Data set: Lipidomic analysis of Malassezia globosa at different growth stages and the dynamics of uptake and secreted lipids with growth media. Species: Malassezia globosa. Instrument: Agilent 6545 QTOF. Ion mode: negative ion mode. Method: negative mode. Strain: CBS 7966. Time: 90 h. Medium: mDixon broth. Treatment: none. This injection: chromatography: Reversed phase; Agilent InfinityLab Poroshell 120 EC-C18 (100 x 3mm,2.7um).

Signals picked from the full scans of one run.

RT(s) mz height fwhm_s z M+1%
1491 167.836 1.1e3 2 - -
1491 304.107 1.5e3 3 - -
1492 293.054 9.3e2 8 - -
1492 263.059 9.1e2 3 - -
1492 495.300 1.2e3 16 - -
1492 375.106 9.8e2 3 - -
1493 202.999 1.6e3 12 - -
1493 217.056 9.5e2 1 - -
1493 146.012 1.4e3 10 - -
1494 170.833 1.5e3 2 - -
1494 203.016 8.9e2 7 - -
1495 339.328 8.3e2 6 - -
1495 1954.984 9.7e2 20 - -
1495 1647.984 9.1e2 38 - -
1496 189.055 8.5e2 3 - -
1496 261.005 1.5e3 4 - -
1496 404.102 9.7e2 4 - -
1496 112.007 1.3e3 5 - -
1496 102.061 9.4e2 4 - -
1497 199.061 8.3e2 2 - -
1498 242.177 1.7e3 3 - -
1498 132.996 1.0e3 4 - -
1498 218.929 9.0e2 2 - -
1498 161.006 1.1e3 2 - -
1499 493.339 8.5e2 5 - -
1499 102.957 1.2e3 2 - -
1500 251.054 8.9e2 2 - -
1500 190.019 1.8e3 2 - -
1500 190.004 1.3e3 2 - -
1501 1647.988 8.6e2 8 - -
1502 129.003 1.4e3 4 - -
1503 263.057 8.3e2 5 - -
1504 488.310 9.2e2 2 - -
1504 326.188 1.1e3 2 - -
1505 304.105 9.8e2 3 - -
1505 217.053 1.7e3 2 - -
1505 202.002 1.1e3 6 - -
1505 218.993 9.5e2 32 - -
1507 180.973 1.3e3 4 - -
1507 161.004 9.1e2 9 - -
1507 131.052 1.3e3 4 - -
1508 479.287 8.5e2 2 - -
1509 304.107 1.1e3 6 - -
1510 1527.362 9.4e2 5 - -
1510 147.064 9.2e2 5 - -
1511 1526.359 9.1e2 2 - -
1512 172.065 1.4e3 11 - -
1513 190.006 9.9e2 3 - -
1514 104.001 1.5e3 3 - -
1514 177.002 1.2e3 4 - -
1514 203.018 1.0e3 3 - -
1514 955.971 1.8e3 7 - -
1514 220.053 1.1e3 6 - -
1515 113.989 8.7e2 2 - -
1515 129.976 8.5e2 4 - -
1515 167.837 9.7e2 2 - -
1516 260.009 1.0e3 3 - -
1516 415.316 1.0e3 5 - -
1517 454.292 1.5e3 2 1 28
1517 307.046 8.3e2 7 - -
1518 276.998 8.5e2 3 - -
1518 337.207 1.4e3 5 - -
1519 206.056 1.6e3 3 - -
1519 176.005 8.6e2 4 - -
1519 381.233 1.0e3 3 - -
1520 191.015 9.9e2 17 - -
1520 161.006 9.2e2 8 - -
1521 132.923 1.9e3 13 - -
1521 147.009 1.3e3 2 - -
1523 261.005 1.2e3 3 - -
1523 175.004 1.3e3 11 - -
1524 161.063 1.5e3 4 - -
1526 510.318 9.7e2 3 - -
1527 136.863 1.0e3 2 - -
1528 136.892 9.5e2 3 - -
1529 147.009 9.9e2 6 - -
1530 132.014 1.9e3 3 - -
1530 459.315 8.3e2 12 - -
1531 173.061 1.1e3 4 - -
1531 166.040 9.3e2 3 - -
1531 154.974 9.2e2 10 - -
1532 169.834 1.5e3 3 - -
1532 202.999 1.1e3 3 - -
1532 607.456 8.6e2 1 - -
1532 102.957 1.3e3 5 - -
1533 272.984 1.2e3 7 - -
1533 119.052 1.2e3 1 - -
1533 220.053 1.0e3 11 - -
1534 171.831 9.6e2 4 - -
1534 166.042 9.9e2 13 - -
1535 191.015 1.1e3 5 - -
1535 358.983 1.5e3 6 - -
1535 139.007 1.9e3 3 - -
1536 232.013 1.2e3 3 - -
1536 393.172 8.9e2 8 - -
1537 318.102 9.1e2 2 - -
1538 180.974 1.3e3 2 - -
1538 113.003 1.8e3 9 - -
1538 136.862 1.5e3 2 - -
1538 217.052 9.7e2 4 - -
